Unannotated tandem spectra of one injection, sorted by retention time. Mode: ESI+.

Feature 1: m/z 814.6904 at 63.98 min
184.0725 100
814.6794 43
185.0760 10

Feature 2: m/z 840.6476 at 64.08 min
840.6431 100
184.0730 60
60.0785 3

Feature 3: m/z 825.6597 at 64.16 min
184.0730 100
825.6645 32
60.0797 10
124.9982 9
86.0937 6
237.1050 5
807.6727 4
185.0750 4
193.1942 4
766.5695 3

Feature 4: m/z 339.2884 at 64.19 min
97.1010 100
57.0340 88
81.0694 85
57.0693 77
95.0859 77
83.0849 67
69.0699 59
121.1011 56
71.0856 51
43.0188 49
107.0850 49
111.1148 46
123.1166 45
67.0524 44
139.1150 40
247.2388 30
41.0386 30
109.0995 24
191.1806 23
69.0984 23
111.0779 20
85.1004 13
137.1319 10
149.1280 10
135.1183 10
163.1442 6
123.1388 5
137.9941 4

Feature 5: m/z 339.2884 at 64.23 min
69.0697 100
81.0702 84
109.1003 72
55.0543 70
339.2848 67
67.0538 61
265.2520 54
57.0692 49
97.1009 49
149.1338 46
121.0985 36
71.0861 36
123.1186 36
59.0502 35
93.0712 35
57.0337 33
125.1304 28
83.0834 27
163.1434 27
247.2409 24
85.1002 22
41.0384 17
139.1077 17
167.1355 9
99.0766 4
149.1924 3
81.1054 2

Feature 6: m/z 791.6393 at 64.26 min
184.0724 100
791.6371 58
185.0755 13
134.0859 6
186.0732 5
130.1606 4
86.0955 4
187.0683 3
621.2996 3
125.0007 3

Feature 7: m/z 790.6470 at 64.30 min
184.0728 100
790.6377 51
185.0749 12
186.0777 8
184.0322 2

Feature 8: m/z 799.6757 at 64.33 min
184.0729 100
104.1056 4
124.9869 3
184.1228 2
86.0953 2

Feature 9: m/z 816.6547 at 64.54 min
184.0728 100
816.6489 94
185.0754 7
186.0768 4

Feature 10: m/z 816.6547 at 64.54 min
184.0728 100
816.6497 86
185.0760 7
186.0772 5
86.0966 2

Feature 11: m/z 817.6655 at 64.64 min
184.0728 100
817.6591 77
186.0770 23
185.0771 22
187.0801 7
86.0971 2

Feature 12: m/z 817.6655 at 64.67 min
184.0726 100
817.6676 62
185.0757 24
186.0775 23
187.0821 2

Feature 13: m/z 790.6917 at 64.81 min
184.0728 100
790.6870 53
185.0758 14

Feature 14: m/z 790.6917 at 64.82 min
184.0728 100
790.6880 51
185.0761 15

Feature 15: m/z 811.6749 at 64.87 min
811.6633 100
184.0722 34
752.5917 17
86.0965 7
628.5963 5
185.0736 5
753.5920 4
146.9802 3
752.1047 2
670.5761 2
104.1041 2
549.4855 2
670.6168 1
125.0006 1
753.2944 1
794.6743 1
629.0800 1
643.4825 1
412.2309 1
776.4084 1
793.6407 1
629.6023 1
369.3550 1
803.0534 1
531.8846 1
184.0321 1
752.3771 1
627.5284 1

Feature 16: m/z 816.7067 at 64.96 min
184.0726 100
816.7013 56
185.0755 16

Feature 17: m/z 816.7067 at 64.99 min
184.0726 100
816.7014 53
185.0756 13
86.0961 3

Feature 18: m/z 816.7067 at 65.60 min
184.0730 100
816.7025 59
185.0761 13

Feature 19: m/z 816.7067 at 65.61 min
184.0725 100
816.7031 54
185.0761 12

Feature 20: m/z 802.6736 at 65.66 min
184.0726 100
802.6687 67
185.0766 3

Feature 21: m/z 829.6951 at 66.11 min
184.0726 100
829.6906 75
185.0762 13
206.0190 6
745.4652 4

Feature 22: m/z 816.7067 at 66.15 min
184.0727 100
816.7035 49
185.0759 10

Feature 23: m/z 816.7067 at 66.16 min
184.0728 100
816.7026 50
185.0759 11

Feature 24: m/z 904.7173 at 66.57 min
904.7136 100
184.0729 58
627.5334 30
628.5406 6
341.3036 2

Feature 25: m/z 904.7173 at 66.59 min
904.7129 100
184.0727 67
627.5323 30
628.5359 5
341.3052 3

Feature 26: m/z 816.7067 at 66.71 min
184.0725 100
816.7011 47
185.0758 10

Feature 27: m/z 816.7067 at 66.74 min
184.0727 100
816.7000 36
185.0762 8

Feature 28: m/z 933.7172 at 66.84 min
933.7132 100
628.5345 2
597.4848 1
898.6965 1
598.4888 1
195.0149 1
286.9875 1
335.2148 1
596.4732 1
283.0208 1
595.4702 1
568.4399 1
89.9951 1
197.1335 1
312.2557 1
109.1020 1
369.3564 1
621.4809 1
161.1344 1
651.4554 1
899.7069 1
74.0935 1
652.4991 1
311.2586 1
93.0684 1

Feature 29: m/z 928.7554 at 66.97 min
184.0723 100
599.5013 53
893.7222 52
531.4027 38
491.3727 25
613.4812 25
875.7126 21
793.6349 10
894.7292 9
651.5330 9
615.4989 8
811.6442 8
575.5009 8
771.6131 8
337.2751 8
277.2134 8
611.4680 7
493.3865 6
600.5009 6
325.0016 5
614.4836 4
492.3716 4
631.4893 4
869.6253 4
533.4144 4
577.5117 4
595.4673 4
637.4857 4

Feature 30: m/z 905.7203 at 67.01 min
905.7152 100
184.0726 49
628.5367 14
185.0753 5
627.5286 3
124.9997 2
86.0951 1
629.5361 1

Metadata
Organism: Homo sapiens
Acquired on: 6545 Q-TOF LC/MS
Dataset: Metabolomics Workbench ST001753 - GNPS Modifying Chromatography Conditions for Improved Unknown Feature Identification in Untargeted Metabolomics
